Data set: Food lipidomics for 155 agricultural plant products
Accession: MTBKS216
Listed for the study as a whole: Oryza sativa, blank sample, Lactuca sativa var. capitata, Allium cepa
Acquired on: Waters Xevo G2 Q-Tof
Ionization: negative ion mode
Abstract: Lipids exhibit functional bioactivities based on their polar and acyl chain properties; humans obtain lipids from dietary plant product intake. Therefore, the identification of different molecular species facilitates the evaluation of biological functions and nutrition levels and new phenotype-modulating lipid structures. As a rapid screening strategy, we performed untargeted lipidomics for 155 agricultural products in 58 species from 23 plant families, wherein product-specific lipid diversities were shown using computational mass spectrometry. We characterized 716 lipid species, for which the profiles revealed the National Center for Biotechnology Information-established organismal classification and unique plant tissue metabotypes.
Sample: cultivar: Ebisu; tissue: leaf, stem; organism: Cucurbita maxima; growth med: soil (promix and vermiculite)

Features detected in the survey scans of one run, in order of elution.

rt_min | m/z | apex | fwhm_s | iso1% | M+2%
1.94 | 137.011 | 5.7e2 | 1 | - | -
1.94 | 669.447 | 4.7e2 | 4 | - | -
1.95 | 180.925 | 4.8e2 | 2 | - | -
1.95 | 395.244 | 2.8e2 | 4 | - | -
1.95 | 252.995 | 2.8e2 | 3 | - | -
1.95 | 144.882 | 6.8e2 | 1 | - | -
1.95 | 485.289 | 3.4e2 | 3 | - | -
1.95 | 320.715 | 3.2e2 | 3 | - | -
1.95 | 186.861 | 3.0e2 | 1 | - | -
1.96 | 691.425 | 4.4e2 | 2 | - | -
1.96 | 120.055 | 2.3e2 | 2 | - | -
1.97 | 123.054 | 3.7e2 | 2 | - | -
1.97 | 514.087 | 2.6e2 | 2 | - | -
1.97 | 476.122 | 7.7e2 | 3 | 20 | 54
1.97 | 540.332 | 4.7e2 | 2 | - | -
1.97 | 485.283 | 4.3e2 | 1 | - | -
1.97 | 512.091 | 2.3e2 | 2 | - | -
1.97 | 397.258 | 5.2e2 | 2 | - | -
1.97 | 187.859 | 3.1e2 | 2 | - | -
1.98 | 671.462 | 5.4e2 | 3 | - | -
1.98 | 670.448 | 2.4e2 | 4 | - | -
1.98 | 206.976 | 2.2e2 | 3 | - | -
1.99 | 255.818 | 3.4e2 | 5 | - | -
2.00 | 137.009 | 3.6e2 | 1 | - | -
2.00 | 199.807 | 2.7e2 | 2 | - | -
2.00 | 180.925 | 2.3e2 | 1 | - | -
2.00 | 322.713 | 3.3e2 | 3 | - | -
2.01 | 106.042 | 5.5e2 | 2 | - | -
2.01 | 162.840 | 6.2e2 | 16 | - | -
2.01 | 189.858 | 3.2e2 | 3 | - | -
2.01 | 324.717 | 2.3e2 | 2 | - | -
2.01 | 134.865 | 2.2e2 | 4 | - | -
2.02 | 210.952 | 3.5e2 | 2 | - | -
2.02 | 180.920 | 3.3e2 | 2 | - | -
2.03 | 197.810 | 4.8e2 | 2 | - | -
2.03 | 691.427 | 3.7e2 | 2 | - | -
2.03 | 659.411 | 3.5e2 | 2 | - | -
2.03 | 388.280 | 6.2e2 | 4 | - | -
2.03 | 182.838 | 2.2e2 | 2 | - | -
2.04 | 164.837 | 2.7e2 | 2 | - | -
2.04 | 174.961 | 2.5e2 | 3 | - | -
2.04 | 658.404 | 7.0e2 | 3 | - | -
2.04 | 252.997 | 2.2e2 | 3 | - | -
2.05 | 347.277 | 5.8e2 | 3 | - | -
2.05 | 669.458 | 5.7e2 | 3 | - | -
2.05 | 261.889 | 2.8e2 | 5 | - | -
2.05 | 341.049 | 2.7e2 | 4 | - | -
2.05 | 106.041 | 2.6e2 | 2 | - | -
2.06 | 655.202 | 5.1e2 | 4 | - | -
2.06 | 656.215 | 3.1e2 | 2 | - | -
2.06 | 810.483 | 4.1e2 | 3 | - | -
2.06 | 134.864 | 2.8e2 | 9 | - | -
2.06 | 164.833 | 2.2e2 | 3 | - | -
2.07 | 210.947 | 3.0e2 | 4 | - | -
2.07 | 221.837 | 5.5e2 | 3 | - | -
2.07 | 199.804 | 4.0e2 | 3 | - | -
2.07 | 257.822 | 3.3e2 | 3 | - | -
2.08 | 263.889 | 3.0e2 | 2 | - | -
2.08 | 143.865 | 2.7e2 | 2 | - | -
2.08 | 537.329 | 2.0e2 | 4 | - | -
2.08 | 255.821 | 2.3e2 | 2 | - | -
2.08 | 146.964 | 2.2e2 | 2 | - | -
2.09 | 669.446 | 8.2e2 | 2 | - | -
2.09 | 210.953 | 2.2e2 | 2 | - | -
2.09 | 197.809 | 4.4e2 | 3 | - | -
2.09 | 141.866 | 3.8e2 | 2 | - | -
2.10 | 656.389 | 2.3e2 | 2 | - | -
2.10 | 123.056 | 2.5e2 | 3 | - | -
2.11 | 219.844 | 8.0e2 | 7 | - | -
2.11 | 768.443 | 6.2e2 | 3 | - | -
2.11 | 221.842 | 5.5e2 | 4 | - | -
2.11 | 144.872 | 4.6e2 | 1 | - | -
2.11 | 197.806 | 6.1e2 | 4 | - | -
2.12 | 119.027 | 2.3e2 | 2 | - | -
2.12 | 837.506 | 2.6e2 | 2 | - | -
2.12 | 691.443 | 2.5e2 | 2 | - | -
2.12 | 657.394 | 2.3e2 | 2 | - | -
2.12 | 195.813 | 5.5e2 | 9 | - | -
2.12 | 869.478 | 2.9e2 | 3 | - | -
2.12 | 182.836 | 2.4e2 | 2 | - | -
2.13 | 320.713 | 3.7e2 | 3 | - | -
2.13 | 678.363 | 3.6e2 | 6 | - | -
2.13 | 199.800 | 3.1e2 | 5 | - | -
2.13 | 142.881 | 4.7e2 | 3 | - | -
2.13 | 821.508 | 3.8e2 | 3 | - | -
2.14 | 805.513 | 3.5e2 | 5 | 55 | -
2.14 | 691.434 | 2.3e2 | 3 | - | -
2.15 | 656.390 | 5.1e2 | 3 | - | -
2.15 | 602.353 | 3.2e2 | 5 | - | -
2.15 | 144.883 | 3.1e2 | 4 | - | -
2.15 | 137.008 | 2.8e2 | 2 | - | -
2.15 | 1175.761 | 2.6e2 | 3 | - | -
2.16 | 627.367 | 4.4e2 | 6 | - | -
2.17 | 600.340 | 7.0e2 | 6 | - | -
2.17 | 662.340 | 6.1e2 | 4 | - | -
2.17 | 756.305 | 2.2e2 | 4 | - | -
2.17 | 206.973 | 2.2e2 | 5 | - | -
2.18 | 174.954 | 3.4e2 | 3 | - | -
2.18 | 252.992 | 2.3e2 | 6 | - | -
2.19 | 601.346 | 2.3e2 | 3 | - | -
2.20 | 671.458 | 5.4e2 | 2 | - | -
2.20 | 322.712 | 2.9e2 | 3 | - | -
2.21 | 162.839 | 7.5e2 | 2 | - | -
2.21 | 662.333 | 3.6e2 | 3 | - | -
2.21 | 263.890 | 2.1e2 | 5 | - | -
2.21 | 160.841 | 7.0e2 | 3 | - | -
2.22 | 142.881 | 4.7e2 | 2 | - | -
2.22 | 372.294 | 2.8e2 | 2 | - | -
2.22 | 189.858 | 4.7e2 | 2 | - | -
2.22 | 600.351 | 3.5e2 | 2 | - | -
2.22 | 670.456 | 2.7e2 | 3 | - | -
2.23 | 164.834 | 2.7e2 | 2 | - | -
2.23 | 261.897 | 2.5e2 | 3 | - | -
2.23 | 485.278 | 2.9e2 | 2 | - | -
2.24 | 272.229 | 3.2e2 | 3 | - | -
2.24 | 134.865 | 3.0e2 | 3 | - | -
2.24 | 320.716 | 4.6e2 | 2 | - | -
2.25 | 670.468 | 2.0e2 | 2 | - | -
2.25 | 695.463 | 2.0e2 | 1 | - | -
2.25 | 210.947 | 3.1e2 | 5 | - | -
2.25 | 691.444 | 4.6e2 | 3 | - | -
2.25 | 132.867 | 3.1e2 | 2 | - | -
2.26 | 164.838 | 2.3e2 | 1 | - | -
2.26 | 692.435 | 4.6e2 | 2 | - | -
2.26 | 187.859 | 3.3e2 | 2 | - | -
2.27 | 182.836 | 3.5e2 | 2 | - | -
2.27 | 142.881 | 2.1e2 | 2 | - | -
2.27 | 199.803 | 3.0e2 | 3 | - | -
2.27 | 478.132 | 2.5e2 | 2 | - | -
2.27 | 670.459 | 2.1e2 | 2 | - | -
2.28 | 257.819 | 4.8e2 | 3 | - | -
2.28 | 481.137 | 4.5e2 | 2 | - | -
2.28 | 691.433 | 3.6e2 | 2 | - | -
2.28 | 480.136 | 2.5e2 | 3 | - | -
2.28 | 672.441 | 2.1e2 | 2 | - | -
2.28 | 660.420 | 3.4e2 | 2 | - | -
2.28 | 255.823 | 3.4e2 | 2 | - | -
2.28 | 160.844 | 5.8e2 | 3 | - | -
2.29 | 187.864 | 4.4e2 | 3 | - | -
2.29 | 160.841 | 7.7e2 | 5 | - | -
2.30 | 322.718 | 4.1e2 | 3 | - | -
2.30 | 174.951 | 2.1e2 | 2 | - | -
2.31 | 770.460 | 3.4e2 | 2 | - | -
2.31 | 322.711 | 4.7e2 | 4 | - | -
2.33 | 322.716 | 2.9e2 | 6 | - | -
2.34 | 693.448 | 2.9e2 | 4 | - | -
2.35 | 189.859 | 5.1e2 | 7 | - | -
2.35 | 753.431 | 4.2e2 | 4 | - | -
2.36 | 691.423 | 5.1e2 | 3 | - | -
2.36 | 164.834 | 3.1e2 | 3 | - | -
2.37 | 669.450 | 7.0e2 | 8 | - | -
2.37 | 500.068 | 6.3e2 | 3 | - | -
2.37 | 403.088 | 5.9e2 | 5 | - | -
2.37 | 671.458 | 5.6e2 | 3 | - | -
2.37 | 464.151 | 4.3e2 | 4 | - | -
2.37 | 405.088 | 3.8e2 | 4 | - | -
2.37 | 396.116 | 3.2e2 | 4 | - | -
2.37 | 134.866 | 2.9e2 | 5 | - | -
2.37 | 670.466 | 2.9e2 | 4 | - | -
2.37 | 407.179 | 2.9e2 | 4 | - | -
2.37 | 158.975 | 2.2e2 | 4 | - | -
2.38 | 187.861 | 7.5e2 | 4 | - | -
2.38 | 870.521 | 6.5e2 | 5 | - | -
2.38 | 765.436 | 5.1e2 | 4 | - | -
2.38 | 498.073 | 4.2e2 | 4 | - | -
2.39 | 610.367 | 5.6e2 | 5 | - | -
2.39 | 221.842 | 5.4e2 | 5 | - | -
2.39 | 485.281 | 4.8e2 | 4 | - | -
2.39 | 765.462 | 4.5e2 | 5 | - | -
2.40 | 637.386 | 6.1e2 | 3 | - | -
2.40 | 662.402 | 2.7e2 | 7 | - | -
2.40 | 132.866 | 2.3e2 | 8 | - | -
2.42 | 320.719 | 4.1e2 | 7 | - | -
2.42 | 255.822 | 4.7e2 | 8 | - | -
2.43 | 691.419 | 4.4e2 | 2 | - | -
2.43 | 298.993 | 3.8e2 | 2 | - | -
2.43 | 320.713 | 4.6e2 | 2 | - | -
2.43 | 199.805 | 3.3e2 | 5 | - | -
2.43 | 137.008 | 3.0e2 | 3 | - | -
2.43 | 853.471 | 2.6e2 | 5 | - | -
2.43 | 123.056 | 2.2e2 | 4 | - | -
2.44 | 669.464 | 4.4e2 | 4 | - | -
2.44 | 144.883 | 4.0e2 | 4 | - | -
2.44 | 100.933 | 2.0e2 | 2 | - | -
2.44 | 662.422 | 3.0e2 | 2 | - | -
2.45 | 257.820 | 3.7e2 | 3 | - | -
2.45 | 134.864 | 2.1e2 | 2 | - | -
2.45 | 142.881 | 2.8e2 | 4 | - | -
2.46 | 143.863 | 5.2e2 | 2 | - | -
2.46 | 734.387 | 2.8e2 | 2 | - | -
2.46 | 146.937 | 2.6e2 | 2 | - | -
2.46 | 162.840 | 7.8e2 | 5 | - | -
2.46 | 610.375 | 3.2e2 | 4 | - | -
2.46 | 789.497 | 2.7e2 | 1 | - | -
2.47 | 672.464 | 2.3e2 | 1 | - | -
2.48 | 132.868 | 3.0e2 | 2 | - | -
2.48 | 724.476 | 2.8e2 | 2 | - | -
2.48 | 694.455 | 3.8e2 | 2 | - | -
2.48 | 456.128 | 3.6e2 | 1 | - | -
2.48 | 189.858 | 3.4e2 | 4 | - | -
